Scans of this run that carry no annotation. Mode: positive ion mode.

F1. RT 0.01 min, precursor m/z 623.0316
269.925 4
289.932 5
291.925 4
329.948 4
331.944 10
333.940 4
351.951 9
373.957 4
393.964 18
413.972 12
415.965 12
455.984 18
457.979 5
475.989 20
477.985 33
478.983 4
540.004 88
541.006 10
558.016 27
623.032 100

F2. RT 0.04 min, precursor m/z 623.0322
269.927 4
289.932 7
331.944 11
351.950 8
353.947 4
373.957 4
393.963 20
395.959 4
413.971 13
415.967 12
455.983 17
457.978 5
475.990 21
477.985 36
478.985 4
540.004 93
541.006 9
558.015 28
623.032 100

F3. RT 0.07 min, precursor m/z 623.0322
289.932 5
329.948 4
331.943 9
351.950 6
353.947 5
393.964 18
413.971 10
415.966 12
455.982 15
457.978 6
475.990 19
477.985 32
540.004 87
541.006 9
558.016 26
623.032 100

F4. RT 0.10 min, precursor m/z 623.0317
289.933 5
331.945 8
351.952 7
353.946 4
393.965 17
413.971 9
415.967 11
455.984 16
457.978 4
475.989 16
477.985 30
540.004 84
541.006 8
558.016 29
623.031 100

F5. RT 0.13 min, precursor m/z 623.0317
269.923 4
289.929 5
291.926 4
331.945 10
351.952 7
393.964 18
413.970 10
415.966 9
455.982 14
475.988 19
477.985 33
540.004 86
541.007 8
558.015 26
559.018 4
623.032 100

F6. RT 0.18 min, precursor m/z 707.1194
84.932 6
86.068 34
90.951 5
512.201 5
602.030 12
622.025 27
623.038 7
644.007 100
645.012 32
646.005 4

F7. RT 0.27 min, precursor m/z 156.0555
68.018 5
81.016 9
82.023 19
83.031 47
84.036 2
93.017 49
95.033 81
96.036 6
110.045 100
111.028 4
111.048 5
154.114 8

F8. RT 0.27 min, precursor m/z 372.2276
95.033 37
96.033 2
114.867 3
116.045 3
148.991 3
154.112 100
155.115 8
175.099 10
198.106 88
199.110 9
204.851 3
212.834 4
222.972 3
236.064 4
236.977 2
296.053 4

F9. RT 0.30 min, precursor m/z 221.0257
82.001 3
84.016 3
84.052 34
87.016 3
96.017 4
97.000 3
102.028 100
103.033 3
104.081 4
109.000 2
126.031 7
130.063 53
138.032 14
144.044 15
146.047 3
162.034 4
163.043 2
168.045 3
176.108 49

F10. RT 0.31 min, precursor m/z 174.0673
68.019 5
70.034 19
86.031 6
96.017 22
114.030 100
115.015 3
115.032 4
128.057 2
130.073 3

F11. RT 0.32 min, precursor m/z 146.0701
69.003 8
83.031 4
84.015 30
84.052 4
86.031 100
87.016 44
87.034 6
88.019 2
111.030 9
128.058 4
130.026 2
146.070 20

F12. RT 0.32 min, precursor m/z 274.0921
70.036 3
90.027 5
98.007 2
111.028 2
112.061 2
114.029 11
124.052 6
130.026 4
130.073 4
146.069 2
152.049 5
158.068 3
164.058 3
170.060 3
171.023 3
174.067 6
175.099 9
187.018 100
188.020 4
189.016 4
198.059 10
215.016 4
216.069 7
257.146 5
274.091 13

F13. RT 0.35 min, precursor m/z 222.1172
84.016 6
84.052 35
85.056 2
96.017 8
97.001 2
98.033 4
102.028 100
102.064 4
103.032 2
126.031 8
130.062 40
131.066 3
138.031 22
144.044 9
148.064 5
161.039 3
176.050 3
176.109 49
177.110 2
178.069 5
222.118 15

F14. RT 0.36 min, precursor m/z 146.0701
68.018 3
69.003 9
70.034 4
83.032 4
84.015 31
84.052 8
86.031 100
87.016 47
88.020 3
104.045 3
111.030 11
119.035 3
128.057 6
130.026 2
146.070 13

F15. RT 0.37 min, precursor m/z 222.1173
70.034 4
74.030 3
84.015 7
84.052 38
96.017 7
102.028 100
103.030 4
114.029 5
115.030 4
121.050 6
126.031 5
130.042 9
130.062 42
131.039 5
132.022 8
132.058 5
133.049 6
138.032 22
144.043 9
145.048 3
148.064 49
149.069 3
160.058 4
161.040 8
176.055 13
176.109 43
178.068 15
222.118 9

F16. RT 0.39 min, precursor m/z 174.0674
68.018 5
69.002 3
70.034 13
71.030 11
86.031 14
87.016 19
88.058 2
96.017 25
110.034 2
111.030 3
114.029 100
115.032 4
125.995 2
143.970 2
153.991 14
172.003 55
174.067 2

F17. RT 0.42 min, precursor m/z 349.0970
148.053 6
151.995 4
170.007 100
171.010 8
172.004 4
202.025 14
203.029 2
261.103 6
265.051 11
277.052 7
295.064 2
313.075 7
331.085 2

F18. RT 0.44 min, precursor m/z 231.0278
70.034 3
95.033 4
105.018 3
106.026 3
111.960 9
111.996 3
121.981 2
123.997 5
129.972 6
139.010 72
140.014 4
142.063 16
149.979 6
167.007 43
167.992 19
185.019 100
186.005 4
186.021 7
187.016 3
195.988 24
214.001 8
229.138 11

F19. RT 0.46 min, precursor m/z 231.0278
70.035 3
95.033 5
98.985 2
100.085 2
105.019 3
111.959 7
111.996 3
121.982 3
123.997 3
127.010 4
129.972 4
139.009 72
140.012 5
141.004 2
142.064 11
144.045 2
149.979 7
167.007 46
167.991 19
172.113 2
176.070 3
185.019 100
186.020 5
187.014 3
195.988 24
213.999 8
214.128 6
229.138 10

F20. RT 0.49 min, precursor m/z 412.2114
85.000 3
97.001 3
126.001 7
127.009 6
158.060 2
176.073 8
185.079 26
186.085 6
214.127 29
215.131 5
232.139 100
233.142 14
250.151 4
275.036 3
301.015 2
361.100 4
376.189 5
394.200 14
395.202 3

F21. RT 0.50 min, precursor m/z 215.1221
70.035 23
72.048 9
79.026 5
82.037 3
84.052 5
94.037 5
95.033 14
96.028 5
96.053 5
98.032 3
104.025 3
110.046 4
116.045 60
121.051 51
122.036 4
122.055 5
136.063 12
137.066 3
138.079 92
139.081 20
140.047 18
154.073 9
168.092 6
169.094 3
182.073 100
183.074 8
184.076 3
196.089 7

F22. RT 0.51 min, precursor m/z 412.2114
85.000 4
97.001 3
124.992 2
126.001 8
127.011 9
150.069 2
158.059 2
176.072 8
185.079 24
186.085 4
214.128 26
215.129 3
232.139 100
233.143 14
247.037 2
250.152 4
275.036 3
301.017 3
361.102 2
376.190 4
394.200 11

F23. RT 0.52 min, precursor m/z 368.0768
93.017 14
126.000 14
127.008 21
136.993 9
139.028 8
140.988 10
145.042 16
147.032 8
154.112 8
163.011 9
173.040 11
178.023 46
180.003 46
185.079 100
186.086 32
188.993 24
206.021 51
207.028 12
232.025 19
237.103 12
265.008 88
266.009 7
281.004 8
296.088 7
324.084 85
325.086 13
326.082 9
368.076 9

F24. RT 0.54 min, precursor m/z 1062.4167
97.001 17
111.018 31
115.013 23
129.031 15
133.026 18
147.043 17
163.039 13
177.057 12
195.068 100
211.043 29
225.060 12
229.054 23
241.055 13
243.071 31
259.067 26
265.079 28
273.084 34
279.095 31
291.094 25
295.090 66
296.094 11
309.107 16
327.118 65
328.122 9
341.135 29
357.128 8
441.155 9
542.165 10

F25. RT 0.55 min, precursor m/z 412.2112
84.999 3
97.002 3
99.015 2
125.999 5
127.010 8
128.057 3
158.060 3
176.072 10
185.079 19
186.084 4
214.127 24
215.129 4
232.139 100
233.142 11
235.001 7
247.038 5
250.151 5
253.013 3
275.035 2
277.016 4
295.027 3
301.015 2
302.022 2
361.104 3
376.187 5
394.201 14
395.201 2

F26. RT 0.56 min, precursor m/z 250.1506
97.001 7
98.033 2
100.085 4
116.045 2
121.004 2
127.015 2
130.099 6
142.100 3
143.036 3
144.044 4
148.017 8
158.059 8
166.103 4
170.098 4
172.114 5
176.072 27
188.993 26
207.005 2
214.127 36
215.130 3
216.990 15
232.139 100
233.142 8
235.002 5

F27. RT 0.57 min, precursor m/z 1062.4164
97.001 17
111.018 27
115.013 24
129.031 15
133.026 15
147.043 15
163.039 15
177.056 9
195.068 100
211.044 31
225.060 13
229.055 31
241.056 16
243.071 31
259.067 25
265.079 23
273.083 36
279.095 30
291.095 25
295.091 69
309.107 14
327.118 74
328.120 11
341.134 35
357.131 10
427.135 8
441.156 8
542.164 12

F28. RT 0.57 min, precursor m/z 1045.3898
97.001 19
109.004 5
111.018 22
115.014 17
129.031 8
133.027 19
141.033 6
147.043 15
163.040 10
177.057 10
195.068 100
196.072 9
211.044 35
225.062 10
229.055 21
231.071 5
241.056 18
243.071 26
259.068 23
265.079 22
273.084 26
279.094 19
291.096 18
295.091 42
309.109 12
327.119 39
328.122 8
341.135 20

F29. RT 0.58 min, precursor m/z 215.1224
70.034 32
72.049 42
84.053 8
84.929 6
86.067 4
94.038 5
95.032 10
100.052 5
110.048 8
112.051 4
116.046 100
121.054 10
124.994 5
130.040 4
135.046 4
138.078 17
141.029 5
144.056 5
146.047 8
152.045 10
182.076 8
184.064 4
188.992 4

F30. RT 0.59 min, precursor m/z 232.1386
112.051 41
121.003 29
127.008 39
130.042 17
131.012 25
137.978 61
139.010 66
140.047 57
141.032 44
144.043 16
148.017 32
151.971 19
155.990 39
165.045 21
165.975 24
167.007 34
167.992 33
172.077 17
176.072 55
183.986 55
185.019 89
187.067 15
188.993 89
195.988 21
200.086 16
214.126 50
216.991 34
232.138 100

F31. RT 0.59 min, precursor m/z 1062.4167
97.001 24
111.018 33
115.013 26
129.031 16
133.026 17
147.043 19
163.039 11
177.056 12
195.068 100
211.043 30
225.059 12
229.057 29
241.056 15
243.071 34
259.067 21
265.079 26
273.084 34
279.093 28
291.095 30
295.090 67
296.094 13
309.108 19
327.117 75
328.122 10
341.136 34
357.129 8
427.137 12
542.169 9

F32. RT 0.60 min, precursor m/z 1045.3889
97.002 14
109.002 7
111.018 17
115.014 21
129.031 10
133.026 20
147.043 16
163.039 18
177.056 13
195.068 100
196.072 9
211.044 30
225.060 11
229.054 20
241.057 9
243.072 23
259.068 20
265.078 19
273.085 30
279.094 19
291.096 20
295.090 50
296.094 9
309.107 8
327.119 46
328.120 5
341.134 20
427.139 6

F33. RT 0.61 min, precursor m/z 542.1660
87.016 22
97.002 6
115.012 9
129.030 11
147.043 8
185.080 6
187.090 6
192.027 10
195.068 18
235.000 8
241.051 7
243.088 7
256.055 13
273.082 8
279.096 6
305.043 6
310.164 7
322.083 13
329.091 18
330.079 21
383.083 7
395.113 67
396.114 7
425.096 6
437.095 9
469.130 17
539.243 10
542.165 100

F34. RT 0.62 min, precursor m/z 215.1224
70.035 71
72.049 42
79.025 5
82.037 6
84.052 13
84.933 7
86.066 9
95.029 5
97.984 6
100.047 12
108.019 6
110.041 8
111.031 5
116.046 100
122.035 5
122.056 5
130.041 8
136.061 7
137.006 7
138.033 7
140.046 6
159.046 5
162.038 5
169.086 7
183.110 5
186.003 6
203.065 5

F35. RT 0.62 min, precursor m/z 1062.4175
97.001 21
109.002 13
111.018 34
115.013 22
129.031 20
133.026 21
141.032 8
147.043 22
163.038 15
177.056 14
195.068 100
211.043 34
225.062 13
229.056 23
241.055 16
243.070 39
259.066 26
265.079 27
273.083 27
277.081 8
279.095 27
291.096 20
295.090 65
296.095 14
309.108 17
327.118 72
341.135 33
357.132 11

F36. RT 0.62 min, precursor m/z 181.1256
70.034 100
71.037 7
91.025 8
107.023 9
108.055 5
110.008 6
112.059 12
122.037 6
131.014 7
133.053 7
134.052 7
136.052 12
137.976 8
151.066 8
162.070 9
164.088 6

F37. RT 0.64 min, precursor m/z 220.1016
69.997 13
72.014 14
84.053 20
85.036 13
86.068 11
90.027 36
95.021 30
96.054 22
97.996 55
110.044 12
112.054 13
113.033 15
116.009 11
124.051 100
130.041 25
130.064 16
132.020 34
138.032 17
142.063 35
142.099 17
146.058 79
147.065 12
150.070 14
158.038 29
184.079 16
184.115 12
202.090 17
202.127 72

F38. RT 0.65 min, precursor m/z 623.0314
289.931 5
331.946 10
333.937 5
351.951 6
393.963 17
395.962 4
413.971 11
415.966 12
455.984 15
457.981 5
475.991 18
477.986 32
478.980 4
540.003 87
541.006 8
558.015 30
623.031 100

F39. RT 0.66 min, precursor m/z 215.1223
70.034 26
72.051 18
84.053 14
93.018 5
94.037 6
109.049 7
110.044 7
111.029 7
112.062 6
112.992 10
116.046 80
122.039 4
124.993 13
127.009 24
130.041 100
131.042 8
140.050 6
152.047 8
152.990 10
154.043 8
156.985 57
157.055 70
158.061 13
167.052 7
168.059 16
169.068 5
171.001 6
203.064 14

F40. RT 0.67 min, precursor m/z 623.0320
289.932 5
291.928 5
331.945 9
351.953 7
353.947 4
393.963 14
413.970 10
415.964 12
455.983 16
457.979 5
475.991 18
477.984 27
540.003 89
541.008 9
558.016 22
623.031 100

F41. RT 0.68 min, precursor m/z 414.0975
86.068 7
105.043 5
122.072 12
124.992 6
126.000 15
127.008 27
150.070 18
151.071 6
185.079 100
186.086 24
187.077 5
192.093 6
209.121 13
232.139 7
235.002 14
247.042 8
253.012 13
301.017 7
302.020 6
326.170 6
332.062 6
333.105 5
340.063 5
361.102 22
362.085 6
370.109 6
370.164 6
394.043 7

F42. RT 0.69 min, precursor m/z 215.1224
70.034 11
72.050 19
93.017 8
105.040 6
112.991 35
116.045 33
124.050 7
125.996 4
127.010 7
129.969 4
130.041 46
131.040 5
138.975 4
140.048 15
141.081 5
145.055 5
152.053 5
152.991 6
154.968 4
156.985 100
157.055 48
158.062 5
171.002 9
198.085 4
203.063 6

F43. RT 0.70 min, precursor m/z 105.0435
77.009 100
78.015 12
79.026 21
95.022 20
96.024 4
102.021 5
103.027 55
105.044 20

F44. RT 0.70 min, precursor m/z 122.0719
77.009 59
78.012 5
79.025 42
80.028 3
95.022 24
103.028 74
104.032 9
105.019 38
105.043 100
106.021 3
106.047 14

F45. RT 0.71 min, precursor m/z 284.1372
103.028 3
105.043 100
106.047 7
134.073 29
135.076 2
146.074 2
164.087 2
206.100 2
248.113 12
266.125 59
267.129 7

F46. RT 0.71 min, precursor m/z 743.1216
105.043 15
122.072 16
540.004 3
622.029 100
623.031 16
624.032 3

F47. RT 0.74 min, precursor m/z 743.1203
105.043 17
122.072 15
540.001 2
622.028 100
623.032 16
624.034 2

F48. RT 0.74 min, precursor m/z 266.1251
77.008 2
79.024 4
103.027 3
105.043 100
106.047 6
117.044 3
122.071 2
134.072 15
136.038 9
221.076 6
248.114 6
266.124 16

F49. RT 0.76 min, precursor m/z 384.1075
136.039 14
162.057 22
163.058 2
188.039 15
192.033 14
206.049 9
234.047 15
252.058 100
253.061 9
384.109 3

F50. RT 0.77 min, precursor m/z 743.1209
105.044 16
122.072 16
540.004 3
622.029 100
623.031 16
624.036 2

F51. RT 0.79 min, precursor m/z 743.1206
105.043 18
122.072 16
540.003 2
622.029 100
623.032 15

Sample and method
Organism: Xerocomus spadiceus
Instrument: impact HD
Study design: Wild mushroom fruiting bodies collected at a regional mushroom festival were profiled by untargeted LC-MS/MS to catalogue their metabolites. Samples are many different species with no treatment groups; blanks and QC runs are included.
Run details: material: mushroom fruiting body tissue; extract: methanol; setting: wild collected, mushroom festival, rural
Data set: Mount Pisgah Mushrooms 2019 Samples
Repository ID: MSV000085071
